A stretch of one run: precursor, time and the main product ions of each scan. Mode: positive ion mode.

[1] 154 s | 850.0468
mz <- c(224.1796, 227.9251, 477.1626, 563.9658, 675.9767, 714.4167, 807.9183, 808.0001, 809.0292, 850.0364)
intensity <- c(10, 11, 12, 12, 14, 13, 11, 100, 14, 16)

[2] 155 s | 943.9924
mz <- c(219.0428, 399.0835, 418.4493, 489.7066, 502.7414, 653.8148, 766.6635, 822.3002, 917.0366, 943.9963)
intensity <- c(12, 11, 12, 14, 13, 15, 11, 12, 13, 100)

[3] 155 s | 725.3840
mz <- c(86.0989, 278.1597, 314.1316, 353.1942, 481.9794, 515.7545, 550.7808, 646.3522, 716.1262, 725.3868)
intensity <- c(20, 11, 11, 15, 12, 12, 18, 11, 12, 100)

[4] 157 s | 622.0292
mz <- c(226.9310, 228.9105, 229.9223, 252.9282, 253.9484, 287.9467, 373.9649, 393.9753, 540.0023, 622.0281)
intensity <- c(3, 5, 3, 3, 4, 4, 4, 4, 12, 100)

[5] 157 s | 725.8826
mz <- c(159.0924, 189.0773, 236.1154, 245.1867, 294.1488, 313.1240, 524.2610, 560.2796, 660.1165, 725.8872)
intensity <- c(91, 46, 41, 42, 45, 50, 48, 43, 43, 100)

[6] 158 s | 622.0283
mz <- c(212.9151, 225.9292, 229.9233, 288.9305, 291.9358, 413.9742, 477.9864, 481.7018, 540.0054, 622.0292)
intensity <- c(4, 4, 5, 4, 4, 6, 3, 4, 10, 100)

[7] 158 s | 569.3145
mz <- c(127.0855, 130.0649, 155.0792, 155.1220, 169.1337, 173.1284, 209.0879, 415.9466, 428.2466, 569.3172)
intensity <- c(26, 26, 26, 18, 26, 29, 17, 17, 24, 100)

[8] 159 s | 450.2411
mz <- c(86.0966, 130.0621, 132.1025, 159.0961, 245.1869, 311.1754, 356.2046, 368.8567, 369.1918, 377.2390)
intensity <- c(100, 36, 65, 50, 27, 20, 19, 19, 20, 22)

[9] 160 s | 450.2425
mz <- c(86.0947, 110.0687, 132.1020, 159.0917, 169.0759, 180.0033, 225.1106, 366.1897, 390.2271, 430.2183)
intensity <- c(100, 32, 69, 36, 29, 28, 32, 29, 29, 30)

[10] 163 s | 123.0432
mz <- c(79.0527, 95.0812, 105.0316, 121.0321, 123.0443)
intensity <- c(10, 7, 10, 12, 100)

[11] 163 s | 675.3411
mz <- c(129.1011, 213.0882, 226.1150, 231.1516, 240.1315, 244.1266, 245.1299, 260.1945, 293.1430, 675.3441)
intensity <- c(49, 29, 19, 7, 8, 14, 8, 7, 7, 100)

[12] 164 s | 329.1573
mz <- c(97.0640, 162.0040, 167.9768, 187.1116, 211.0982, 256.9556, 269.1336, 273.0085, 311.0632, 329.1565)
intensity <- c(14, 15, 13, 12, 12, 13, 16, 13, 13, 100)

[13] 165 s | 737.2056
mz <- c(123.0444, 129.0997, 136.0769, 182.0821, 227.1173, 239.1056, 248.1089, 568.6245, 639.8969, 714.0640)
intensity <- c(21, 23, 42, 100, 31, 26, 17, 18, 18, 18)

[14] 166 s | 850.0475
mz <- c(141.1046, 144.0628, 225.9406, 325.2222, 424.7443, 441.1799, 702.3687, 808.0070, 809.0060, 850.0505)
intensity <- c(10, 15, 15, 11, 14, 12, 12, 100, 15, 45)

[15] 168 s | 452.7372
mz <- c(120.0800, 254.1604, 263.1385, 264.1414, 350.1702, 361.1911, 370.1966, 370.6961, 408.2355, 452.7375)
intensity <- c(14, 8, 100, 24, 9, 11, 16, 10, 8, 45)

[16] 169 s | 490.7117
mz <- c(110.0703, 230.1146, 309.1362, 340.1346, 403.1579, 420.1617, 440.2171, 468.7089, 475.7119, 490.7116)
intensity <- c(12, 9, 13, 9, 14, 17, 13, 11, 12, 100)

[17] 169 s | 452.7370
mz <- c(120.0803, 263.1384, 264.1412, 350.1725, 356.2018, 361.1910, 370.1962, 370.6990, 408.2363, 452.7395)
intensity <- c(9, 100, 8, 9, 8, 13, 16, 12, 6, 28)

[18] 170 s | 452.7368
mz <- c(120.0779, 254.1600, 263.1387, 264.1421, 350.1716, 361.1892, 370.1961, 370.6956, 408.2318, 452.7340)
intensity <- c(6, 11, 100, 16, 7, 9, 29, 15, 7, 60)

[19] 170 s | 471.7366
mz <- c(86.0958, 110.0691, 132.0986, 159.0939, 183.0958, 245.1881, 287.9843, 297.1451, 397.1829, 398.1824)
intensity <- c(100, 17, 31, 13, 13, 31, 13, 13, 12, 16)

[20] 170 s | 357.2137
mz <- c(159.0654, 175.1070, 191.0741, 202.1081, 216.1219, 250.0936, 250.1510, 263.1538, 323.0191, 357.2140)
intensity <- c(29, 21, 19, 22, 56, 23, 100, 20, 20, 76)

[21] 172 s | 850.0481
mz <- c(229.9211, 263.9634, 350.9163, 383.1261, 471.4978, 561.9354, 601.4734, 677.2659, 807.9933, 809.0099)
intensity <- c(8, 7, 7, 7, 7, 6, 8, 11, 100, 15)

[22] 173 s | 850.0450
mz <- c(227.9203, 329.0341, 507.2424, 647.8309, 675.9822, 772.3733, 808.0006, 809.0118, 816.6545, 850.0485)
intensity <- c(14, 14, 14, 15, 26, 12, 100, 25, 12, 16)

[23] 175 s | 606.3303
mz <- c(136.0732, 159.0915, 262.1363, 280.8513, 407.2475, 484.2366, 541.2804, 554.0290, 603.7287, 606.3262)
intensity <- c(10, 11, 10, 13, 13, 11, 22, 11, 9, 100)

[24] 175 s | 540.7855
mz <- c(134.0161, 137.0927, 168.9852, 195.0857, 239.0966, 325.0838, 403.0060, 498.4916, 507.5004, 516.5211)
intensity <- c(21, 18, 21, 21, 19, 20, 19, 28, 100, 52)

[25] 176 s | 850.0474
mz <- c(195.0853, 238.9545, 245.9304, 299.9302, 337.9431, 481.2101, 807.9968, 809.0048, 816.4177, 850.0579)
intensity <- c(11, 11, 12, 11, 10, 11, 100, 23, 10, 36)

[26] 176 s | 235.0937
mz <- c(85.1005, 123.0207, 130.9978, 143.9929, 146.9923, 163.0377, 195.0158, 211.1033, 212.0013, 235.0922)
intensity <- c(8, 12, 11, 10, 11, 11, 9, 9, 12, 100)

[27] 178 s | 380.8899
mz <- c(93.0674, 120.0793, 184.0813, 225.1611, 267.1415, 314.1973, 347.8754, 350.2245, 379.2361, 380.8913)
intensity <- c(9, 100, 11, 10, 13, 14, 12, 17, 11, 36)

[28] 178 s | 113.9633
mz <- c(90.9464, 113.9625)
intensity <- c(13, 100)

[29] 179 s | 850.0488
mz <- c(211.1329, 247.9285, 563.9673, 619.6996, 634.3433, 639.0257, 807.9972, 809.0074, 809.2375, 850.0595)
intensity <- c(11, 12, 12, 12, 13, 11, 100, 13, 12, 18)

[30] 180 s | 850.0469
mz <- c(276.9708, 339.9436, 416.9350, 541.1901, 563.9567, 807.9434, 808.0031, 809.0013, 848.2631, 850.0440)
intensity <- c(12, 12, 17, 12, 11, 11, 100, 16, 11, 29)

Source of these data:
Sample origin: Homo sapiens
MS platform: maXis 4G
Preparation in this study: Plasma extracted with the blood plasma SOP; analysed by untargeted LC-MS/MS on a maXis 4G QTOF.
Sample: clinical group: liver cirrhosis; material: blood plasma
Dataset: Nobel twin study blood plasma
Repository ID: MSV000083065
